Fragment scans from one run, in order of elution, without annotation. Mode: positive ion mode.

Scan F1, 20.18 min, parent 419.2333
135.0801 / 2063
221.1504 / 1479
233.1502 / 560
289.0620 / 5922
303.2286 / 3962
307.0724 / 3608
307.1083 / 1327
329.2438 / 559
330.2471 / 2212
336.2576 / 650
345.1243 / 9999
349.2694 / 564
362.1586 / 1064
363.1369 / 4650
373.3066 / 1378
391.2292 / 940
400.3243 / 650
401.1864 / 4187

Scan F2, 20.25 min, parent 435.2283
305.0537 / 441
323.0709 / 1736
361.1322 / 2458
379.1462 / 9999
417.2142 / 1250

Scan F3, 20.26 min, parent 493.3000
184.0324 / 2915
380.1529 / 710
381.1680 / 514
418.2303 / 432
435.2839 / 545
436.2375 / 4658
437.2275 / 9999

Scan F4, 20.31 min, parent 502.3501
304.2754 / 768
305.2672 / 1066
361.2745 / 3630
431.3728 / 1918
432.3423 / 875
446.2943 / 498
459.2448 / 664
484.3353 / 1929
485.3765 / 9999

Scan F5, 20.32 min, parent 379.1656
251.0468 / 922
267.0194 / 549
305.0803 / 1166
309.0518 / 2182
319.1279 / 696
323.0828 / 9999
333.1584 / 553
343.1255 / 759
361.1668 / 4553

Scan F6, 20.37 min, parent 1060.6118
265.1527 / 700
535.3958 / 2900
549.3652 / 2961
609.3333 / 471
777.5271 / 402
819.4937 / 9999
833.5158 / 9862
1042.5997 / 797
1043.6815 / 1784

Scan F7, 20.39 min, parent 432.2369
270.2351 / 909
273.2851 / 1485
289.1244 / 2605
320.9008 / 1636
322.8918 / 1009
331.2594 / 598
344.0137 / 470
349.2757 / 1171
350.2077 / 489
361.2828 / 904
375.1653 / 1047
376.1842 / 1235
396.2768 / 506
403.3102 / 689
404.2907 / 628
413.3153 / 961
414.2639 / 3466
415.2208 / 9999

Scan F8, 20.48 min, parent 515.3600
386.1854 / 483
441.2924 / 3039
442.2576 / 9999
459.2583 / 540
497.4109 / 732
498.3283 / 1110

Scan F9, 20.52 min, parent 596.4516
237.0688 / 632
281.1101 / 2075
293.1397 / 415
337.1786 / 9999
338.1763 / 422
414.2500 / 2646
578.4270 / 967

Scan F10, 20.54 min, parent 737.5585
184.0365 / 1432
263.1923 / 4685
552.5115 / 1949
583.6089 / 1182
591.3340 / 1167
639.5633 / 3315
667.3495 / 1010
668.3287 / 1019
677.5383 / 2228
681.3936 / 1824
691.2395 / 1348
693.4073 / 3271
701.4974 / 1390
702.5095 / 1494
705.4937 / 1207
706.3607 / 999
719.4039 / 9999
720.3932 / 6874

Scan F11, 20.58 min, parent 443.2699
288.2612 / 1283
386.1837 / 501
387.1790 / 9999
388.1379 / 1034
425.2770 / 2768

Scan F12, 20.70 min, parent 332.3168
74.0702 / 768
122.0186 / 9750
208.1239 / 756
240.2256 / 4926
261.1458 / 489
270.3202 / 709
271.2368 / 503
275.1453 / 697
276.1510 / 779
284.2723 / 9999
290.2510 / 413
296.3462 / 897
313.2057 / 1649
314.2539 / 8618
315.1525 / 1033

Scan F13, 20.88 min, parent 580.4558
184.0302 / 482
265.0931 / 684
321.1756 / 9999
398.2351 / 3640
525.1496 / 4397
537.2637 / 1225
562.4238 / 1682
563.3776 / 408
571.3545 / 799

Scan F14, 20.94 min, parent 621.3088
565.2644 / 8817
566.2422 / 1769
621.3118 / 9999

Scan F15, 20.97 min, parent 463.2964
351.1535 / 547
389.2245 / 6484
407.2284 / 9999
445.2758 / 5893

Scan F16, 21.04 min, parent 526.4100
184.0683 / 853
211.0083 / 5703
267.0972 / 3110
270.2411 / 1031
341.2654 / 1265
344.1802 / 3813
383.2273 / 1187
385.2465 / 3916
421.2500 / 610
470.1795 / 1247
471.2918 / 629
478.4091 / 970
482.4708 / 1356
507.3318 / 1345
508.3199 / 9999
509.3552 / 5551
517.1819 / 556
517.8994 / 784

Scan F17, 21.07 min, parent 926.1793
339.9850 / 950
552.1652 / 9999
570.1480 / 1262
665.6059 / 424
909.1037 / 1135

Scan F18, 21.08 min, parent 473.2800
311.1337 / 2107
323.1477 / 450
389.2569 / 9999
399.2239 / 611
417.2440 / 1900
455.2813 / 2070

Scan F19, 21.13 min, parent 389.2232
129.0207 / 1384
136.9945 / 572
263.1599 / 748
270.1982 / 1220
288.3009 / 630
298.2709 / 2990
299.2593 / 811
314.3700 / 793
315.1973 / 1628
332.2542 / 7265
333.1404 / 9999
334.1601 / 665
343.2566 / 658
353.2392 / 664
361.2274 / 758
370.3071 / 2208
371.2300 / 6616
372.1709 / 820

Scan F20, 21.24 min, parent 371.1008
91.0575 / 1017
268.9763 / 649
285.0088 / 9999
299.0596 / 498
313.1796 / 1062
315.1586 / 1362
355.0697 / 3557

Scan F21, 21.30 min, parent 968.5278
289.2617 / 702
419.2437 / 823
493.3762 / 595
573.3643 / 2286
703.3986 / 9999
817.4505 / 1622
835.5921 / 657
857.4641 / 4502
883.4156 / 569
933.1526 / 622
950.4549 / 1499
951.5352 / 4724

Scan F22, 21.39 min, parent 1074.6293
265.1963 / 853
498.4009 / 489
524.4983 / 954
525.3907 / 1029
549.4547 / 2208
550.4161 / 919
551.3862 / 816
628.5186 / 523
833.4373 / 9999
834.2343 / 711
983.5703 / 666
1011.7263 / 1083
1014.8653 / 731
1031.6652 / 444
1039.5071 / 439
1056.6687 / 1859
1057.6681 / 1811
1058.7097 / 482

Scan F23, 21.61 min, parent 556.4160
197.0176 / 423
270.2487 / 9999
297.1272 / 7885
374.2065 / 1224
415.2599 / 446
538.3217 / 1050
539.3579 / 911

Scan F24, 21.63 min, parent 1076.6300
265.1784 / 980
549.3623 / 1029
550.3145 / 1955
551.4066 / 1117
833.5247 / 993
834.4915 / 5659
835.4918 / 9999
1059.5552 / 856

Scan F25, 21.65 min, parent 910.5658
283.0140 / 826
509.2825 / 2184
628.6710 / 566
649.6363 / 781
650.5641 / 5488
707.4442 / 682
725.3692 / 5571
763.4941 / 3423
781.4406 / 9999
819.5070 / 3772
837.4774 / 5126
875.6107 / 2254
892.5994 / 1179
893.6592 / 721

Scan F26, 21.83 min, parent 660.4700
474.2626 / 963
475.2555 / 1265
512.3145 / 446
513.3285 / 952
529.3965 / 951
530.3726 / 5327
531.3010 / 9999
531.9266 / 497
537.2144 / 493
569.4043 / 622
586.3235 / 985
587.3531 / 2846
625.4473 / 595
643.4138 / 704

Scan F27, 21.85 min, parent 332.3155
122.0417 / 7762
240.2947 / 1003
242.2668 / 403
245.1861 / 423
270.2265 / 941
271.2932 / 406
276.1429 / 561
284.2537 / 6489
296.2429 / 573
297.2331 / 983
313.2260 / 1013
314.2472 / 9999
315.2415 / 8900

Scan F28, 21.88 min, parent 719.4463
478.1252 / 540
488.2241 / 2101
516.2248 / 1231
534.2106 / 1741
544.3065 / 9999
590.1927 / 504
600.3804 / 1994
656.4287 / 941

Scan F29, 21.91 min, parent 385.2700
91.0282 / 1463
119.0412 / 1883
129.0098 / 1527
131.0227 / 2110
133.0396 / 2101
145.0391 / 1793
147.0840 / 1482
159.0857 / 1394
161.0717 / 1782
171.0973 / 1461
173.1577 / 1698
185.1017 / 1503
293.1951 / 2295
301.1695 / 3413
311.2112 / 1887
329.1768 / 8876
366.3285 / 4445
367.2667 / 9999

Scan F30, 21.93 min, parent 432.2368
147.0197 / 4946
171.0742 / 2221
172.1024 / 1594
273.1657 / 9999
279.1632 / 645
315.2633 / 1315
320.8853 / 701
329.2156 / 1083
349.2033 / 923
361.2207 / 2329
362.2101 / 944
369.2726 / 1831
376.2329 / 1431
385.3232 / 1517
386.3164 / 695
413.3329 / 814
414.2200 / 4091
415.2111 / 4812

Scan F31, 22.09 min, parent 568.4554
149.0394 / 339
195.0822 / 3112
225.0616 / 1009
281.1195 / 6542
282.1614 / 421
309.2384 / 648
340.1775 / 288
358.1884 / 5942
386.3214 / 554
520.4658 / 444
524.4364 / 494
550.4279 / 2737
551.4034 / 949
568.4516 / 9999

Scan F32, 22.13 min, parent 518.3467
262.2386 / 2607
389.2110 / 1499
399.3636 / 948
443.3812 / 918
444.3032 / 992
445.2588 / 3979
458.3053 / 949
459.2219 / 2673
461.2302 / 3159
462.2491 / 5239
472.2980 / 2776
482.3592 / 1472
483.3055 / 4060
499.2956 / 1655
500.3911 / 9999
501.2918 / 6786
507.8497 / 1305
510.0156 / 834

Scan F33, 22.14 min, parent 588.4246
130.1192 / 973
270.3080 / 1221
403.1980 / 1791
425.4393 / 1719
441.3821 / 1171
447.2114 / 1059
459.2863 / 9999
475.2309 / 709
515.3392 / 1573
517.3412 / 734
532.4622 / 1225
542.5402 / 681
544.4735 / 828
552.4730 / 1001
553.4431 / 2384
570.3661 / 6703
571.3200 / 7890
580.0731 / 710

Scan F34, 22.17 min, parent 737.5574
184.0883 / 1797
263.2101 / 4983
495.4192 / 1635
506.2725 / 2852
552.4791 / 5955
561.3109 / 4426
562.3895 / 6509
639.4886 / 5202
662.4313 / 1480
667.5172 / 1441
677.5245 / 2048
681.2997 / 2514
701.4550 / 2245
702.4816 / 2397
707.4043 / 4781
719.4443 / 9999
720.4211 / 6894
729.3719 / 2446

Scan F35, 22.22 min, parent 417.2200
129.0493 / 1815
297.1003 / 712
311.1214 / 809
347.1473 / 752
361.1444 / 9999
375.1537 / 579
389.2072 / 8315
399.2169 / 2472

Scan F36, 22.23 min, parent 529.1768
155.0562 / 640
329.0845 / 486
332.2439 / 456
339.9165 / 1106
387.2259 / 785
388.2701 / 485
403.1424 / 456
455.2729 / 2342
456.2999 / 616
473.2522 / 8861
493.3148 / 473
510.3952 / 1234
511.4878 / 4521
512.1551 / 9999

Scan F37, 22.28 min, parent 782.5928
184.0172 / 4489
408.4672 / 511
445.2480 / 576
537.5324 / 521
597.5338 / 1301
599.6151 / 1471
626.5348 / 574
628.6532 / 851
641.6085 / 1096
695.4764 / 875
723.5162 / 9999
724.5735 / 1066
726.5620 / 732
746.7042 / 633
747.6197 / 1704
753.1959 / 627
764.4834 / 3791
765.5034 / 1832

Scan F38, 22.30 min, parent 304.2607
86.0875 / 657
122.0080 / 7861
123.1251 / 978
124.0880 / 936
220.2013 / 878
231.0924 / 758
247.1889 / 810
248.0832 / 1225
256.2359 / 9896
257.2250 / 1005
258.2396 / 5229
260.2510 / 740
262.2523 / 629
263.1376 / 594
276.2277 / 677
285.2292 / 2049
286.1889 / 9999
287.1373 / 6796

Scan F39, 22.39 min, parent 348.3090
89.0880 / 1622
133.0998 / 2324
134.1342 / 1158
151.1257 / 9999
152.0260 / 4201
222.1310 / 2463
236.1629 / 968
260.2020 / 2617
277.1521 / 1778
278.1696 / 7690
286.3420 / 3176
291.1873 / 2502
292.1311 / 4763
293.1031 / 964
306.2753 / 995
313.3009 / 1738
330.2318 / 8178
331.2401 / 9306

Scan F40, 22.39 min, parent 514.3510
145.0492 / 787
227.1283 / 467
270.2061 / 1106
270.2786 / 9999
271.2821 / 1617
288.2891 / 2387
298.3097 / 424
361.2713 / 507
399.3224 / 1683
400.3242 / 594
443.3488 / 1739
444.3519 / 685
514.3571 / 486

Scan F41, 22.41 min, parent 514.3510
270.2224 / 1423
288.2225 / 511
385.1581 / 590
441.2243 / 9999
443.3474 / 460
458.3282 / 428
495.4614 / 424
496.5060 / 1186
497.3194 / 3425

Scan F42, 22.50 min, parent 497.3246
104.1068 / 2095
112.0940 / 584
127.8629 / 576
184.0730 / 4114
185.0770 / 888
228.2164 / 567
248.1574 / 625
270.2822 / 923
332.7908 / 536
342.3144 / 599
381.2166 / 2004
385.1903 / 1236
441.2155 / 9999
451.2981 / 1053

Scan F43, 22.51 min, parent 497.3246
184.0771 / 655
342.2997 / 545
367.2510 / 770
381.1396 / 883
395.3147 / 624
441.1772 / 9999
442.2800 / 1122
451.2884 / 1227
453.3401 / 637
461.2189 / 760
478.4702 / 626
479.3136 / 7743
480.3476 / 1429

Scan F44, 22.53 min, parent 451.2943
315.2286 / 912
345.2393 / 655
351.2051 / 1963
381.2158 / 1249
415.3170 / 9999
451.2901 / 6469

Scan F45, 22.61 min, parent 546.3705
177.0372 / 664
249.0722 / 1970
487.3072 / 745
490.3659 / 449
511.3895 / 617
528.4594 / 1760
529.4082 / 9999

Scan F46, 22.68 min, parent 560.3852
235.1250 / 615
243.1953 / 926
291.2132 / 676
343.1624 / 2107
397.3701 / 660
417.1907 / 1853
419.3355 / 1127
445.3516 / 1222
446.4409 / 582
459.3602 / 1153
490.3582 / 936
500.5593 / 685
501.3969 / 1509
504.2693 / 1793
524.4303 / 702
525.4052 / 2693
542.3770 / 7280
543.3767 / 9999

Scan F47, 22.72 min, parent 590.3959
132.0625 / 3427
177.0174 / 2362
447.3001 / 478
572.4824 / 937
573.4031 / 9999

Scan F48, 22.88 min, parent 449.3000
133.0256 / 741
239.1213 / 2075
299.2599 / 799
337.1873 / 1110
343.2869 / 771
351.2789 / 506
365.2343 / 699
375.1678 / 653
379.2015 / 893
392.2295 / 978
393.2231 / 9999
407.2572 / 1256
413.2823 / 1793
419.3203 / 1293
421.2906 / 2556
431.3426 / 3349
432.3217 / 1555
434.2972 / 705

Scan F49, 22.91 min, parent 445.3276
345.2347 / 9999
346.2555 / 521
389.2262 / 1406
415.3132 / 1274
427.2962 / 2029
429.0963 / 631
445.3333 / 2077

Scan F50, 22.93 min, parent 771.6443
184.0165 / 3064
337.3366 / 720
408.2456 / 1084
433.2841 / 891
459.2267 / 1090
577.5292 / 689
586.5749 / 1965
599.4874 / 1445
626.2082 / 720
630.4556 / 964
673.6147 / 2673
674.6681 / 892
729.5789 / 1096
735.5621 / 1462
736.4933 / 801
753.5438 / 6669
754.5583 / 9999
755.3905 / 835

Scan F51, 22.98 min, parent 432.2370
171.1257 / 5873
172.0983 / 4736
315.1985 / 1267
317.2221 / 1771
320.9334 / 3896
322.9012 / 2445
329.3329 / 1760
342.0772 / 1582
343.0308 / 3444
344.0245 / 9545
361.1766 / 2219
375.3177 / 1982
376.2417 / 3571
385.4228 / 1402
386.3458 / 2350
413.3710 / 1515
414.2582 / 8817
415.2426 / 9999

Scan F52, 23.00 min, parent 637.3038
581.2416 / 9999
582.2361 / 1656
607.1693 / 652
619.5473 / 456
629.0551 / 2370

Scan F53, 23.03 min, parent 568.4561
195.0639 / 2103
281.1136 / 3662
358.1818 / 9999
550.4302 / 680

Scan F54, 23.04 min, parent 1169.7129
302.3771 / 897
303.3406 / 473
518.3607 / 735
536.5744 / 1816
698.5560 / 3247
716.6372 / 687
860.7917 / 1460
878.6951 / 632
1151.7040 / 9999
1152.3716 / 761

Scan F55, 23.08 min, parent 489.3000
149.0446 / 560
184.0728 / 507
351.2042 / 456
353.2017 / 467
377.1865 / 1483
381.2188 / 438
383.2129 / 460
400.9834 / 1572
415.3167 / 1082
418.9942 / 1557
433.2480 / 1825
451.2942 / 8798
453.2911 / 9999

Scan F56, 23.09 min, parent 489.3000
400.9806 / 2524
401.9877 / 553
415.2002 / 576
429.2577 / 550
433.2541 / 5790
451.2789 / 8969
453.2861 / 9999
471.3498 / 2524
472.3284 / 762

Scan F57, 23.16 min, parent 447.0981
135.0800 / 550
245.1511 / 455
246.1542 / 538
247.2053 / 662
265.0984 / 3283
279.1131 / 503
321.1608 / 4245
328.2325 / 462
335.1765 / 3501
345.2392 / 2871
346.2421 / 9999
347.2444 / 936
391.2387 / 6855
416.3194 / 1001
428.3206 / 558

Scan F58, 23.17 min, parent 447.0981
346.2245 / 1017
391.2435 / 9999
428.3570 / 413
429.3434 / 1496
431.0724 / 565

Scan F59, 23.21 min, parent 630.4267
155.0542 / 581
172.0921 / 3183
347.1689 / 1017
403.2362 / 5087
459.2643 / 9999
459.8839 / 482
557.3579 / 493
574.3986 / 839
613.4434 / 3886

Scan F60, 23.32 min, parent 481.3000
381.1942 / 9999
425.2549 / 2832
435.3083 / 407
445.3274 / 1905
451.3079 / 1413
463.2968 / 2600

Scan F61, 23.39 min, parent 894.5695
543.3067 / 534
597.1975 / 815
653.2654 / 4475
691.3676 / 1146
709.3134 / 9999
747.4434 / 2412
765.3552 / 7177
765.9952 / 404
803.4725 / 744
821.3494 / 709
859.6143 / 673

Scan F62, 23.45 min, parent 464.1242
177.0906 / 9999
408.2003 / 1418
427.3170 / 716

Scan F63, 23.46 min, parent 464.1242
177.0087 / 5034
407.1982 / 3100
408.1932 / 9999
427.3443 / 585
445.3834 / 1329
446.3138 / 3393
447.2884 / 772

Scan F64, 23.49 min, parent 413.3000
167.1428 / 4724
245.1533 / 2320
271.1690 / 557
301.1795 / 3610
339.2317 / 409
357.2418 / 9999
413.3035 / 6630

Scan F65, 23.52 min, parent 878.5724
117.8516 / 554
180.8615 / 526
184.0731 / 9999
299.8138 / 492
398.4236 / 555
415.1743 / 4052
471.2361 / 3816
527.2992 / 3549
563.2299 / 1127
630.3499 / 629
675.3495 / 926
682.5269 / 583
729.1533 / 531
731.4158 / 960
827.3475 / 574

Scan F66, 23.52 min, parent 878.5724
527.3110 / 1417
619.4631 / 405
637.2955 / 1166
675.3872 / 980
693.3351 / 4450
731.4470 / 3542
749.3833 / 9999
787.5116 / 1139
805.4332 / 1226
843.5828 / 1075
860.6398 / 1383
861.5825 / 451

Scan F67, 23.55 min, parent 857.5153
163.0387 / 615
184.0730 / 9999
185.0767 / 676
219.1011 / 2228
219.1740 / 1299
259.1688 / 2593
267.2102 / 527
283.0181 / 695
285.2200 / 442
313.2727 / 1404
341.2458 / 898
597.4868 / 445
857.5182 / 3447

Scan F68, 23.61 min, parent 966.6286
819.4928 / 3361
837.4730 / 9999
875.5345 / 4585
893.5297 / 8124
931.6003 / 2391
948.7664 / 590
949.6829 / 984

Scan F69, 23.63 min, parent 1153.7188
520.5356 / 2204
531.8354 / 1170
538.2985 / 1224
604.3805 / 1088
671.7556 / 1119
682.4982 / 1677
761.3587 / 933
846.6939 / 2717
868.4882 / 1212
888.3968 / 1813
937.9943 / 1060
961.5339 / 910
1068.7819 / 1111
1109.5630 / 1926
1117.7865 / 1199
1118.7014 / 3064
1135.7988 / 9999
1136.8091 / 2700

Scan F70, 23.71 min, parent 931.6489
286.9241 / 525
448.3634 / 704
466.3104 / 9999
655.5164 / 1081
671.5816 / 1864
713.4914 / 590
875.5712 / 573
913.6825 / 1376

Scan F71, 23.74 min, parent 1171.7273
303.2001 / 717
531.4742 / 756
538.5698 / 2846
556.5730 / 9999
699.6778 / 800
718.5806 / 5185
880.5882 / 2490
1052.1803 / 669
1075.0457 / 887
1096.3950 / 658
1111.8523 / 734
1122.9248 / 778
1135.7609 / 803
1136.7163 / 766
1148.7274 / 628
1153.0796 / 2367
1153.9525 / 3825
1154.8164 / 1583

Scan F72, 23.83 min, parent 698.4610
518.4777 / 3728
536.5290 / 1283
569.2922 / 1020
600.5668 / 468
607.3953 / 1194
625.3379 / 9999
663.5228 / 1169
680.4926 / 1599
681.4229 / 4802

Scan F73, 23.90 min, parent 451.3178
124.9997 / 559
184.0732 / 576
233.1528 / 917
281.1278 / 459
296.3219 / 966
299.1185 / 481
315.2289 / 1074
351.2049 / 9999
369.1917 / 748
381.2162 / 2298
395.2566 / 762
413.3019 / 550
415.3171 / 9932
421.2835 / 1088
433.2818 / 706

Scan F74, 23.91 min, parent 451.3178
233.1077 / 265
296.2932 / 179
339.1927 / 192
351.1906 / 2389
369.1824 / 438
381.2003 / 1449
394.2703 / 503
395.2475 / 1182
413.3129 / 359
414.3251 / 159
415.3106 / 3664
421.2705 / 409
423.2692 / 188
432.3541 / 208
433.3047 / 1296
451.3233 / 9999

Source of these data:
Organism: Homo sapiens
Mass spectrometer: LTQ Orbitrap Velos
Preparation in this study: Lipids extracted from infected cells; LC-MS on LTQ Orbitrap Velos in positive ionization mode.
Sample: time: 48 h post-infection; method: lipidomics, positive ionization, LTQ Orbitrap Velos; dose: MOI 5; treatment: mock infection; strain: 2B4; material: cells
Dataset: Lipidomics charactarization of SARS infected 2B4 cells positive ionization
